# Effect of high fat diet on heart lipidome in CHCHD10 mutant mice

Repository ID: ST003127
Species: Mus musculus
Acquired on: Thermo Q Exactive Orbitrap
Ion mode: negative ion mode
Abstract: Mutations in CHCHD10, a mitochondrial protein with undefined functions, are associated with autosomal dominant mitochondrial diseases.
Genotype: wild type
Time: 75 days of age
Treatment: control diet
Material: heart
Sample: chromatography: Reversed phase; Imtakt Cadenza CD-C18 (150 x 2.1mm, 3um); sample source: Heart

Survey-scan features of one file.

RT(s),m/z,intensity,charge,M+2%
1214,1152.764,1.6e5,1,28
1214,855.549,1.1e5,-,-
1214,864.569,1.0e5,-,-
1214,346.056,6.6e4,-,-
1214,1517.205,5.8e4,1,-
1214,917.660,5.5e4,-,-
1214,923.654,4.3e4,-,-
1215,849.671,4.9e5,1,13
1215,790.601,4.5e5,1,-
1215,910.654,4.4e5,-,-
1215,857.676,3.2e5,1,13
1215,838.633,1.6e5,1,-
1215,866.630,9.3e4,1,-
1216,868.608,2.9e5,1,-
1216,633.886,1.3e5,-,-
1216,869.682,1.1e5,1,-
1216,1021.611,9.2e4,1,-
1216,1591.291,8.2e4,-,-
1216,947.606,7.2e4,1,-
1216,962.567,6.2e4,1,96
1216,600.898,6.0e4,-,-
1216,786.601,5.8e4,-,-
1216,877.605,5.2e4,-,-
1216,943.592,4.5e4,-,-
1217,807.618,4.1e5,1,37
1217,757.618,2.8e5,1,16
1217,896.580,2.7e5,1,23
1217,953.622,2.6e5,1,23
1217,902.626,2.1e5,1,-
1217,632.886,1.2e5,-,-
1217,265.148,1.1e5,-,-
1217,1277.721,1.0e5,1,-
1217,736.567,1.0e5,1,-
1217,913.569,9.7e4,-,-
1217,852.656,8.4e4,1,-
1217,979.696,7.9e4,2,-
1217,1225.706,7.6e4,1,-
1217,970.609,7.4e4,1,-
1217,965.572,5.9e4,1,-
1217,603.893,5.9e4,-,-
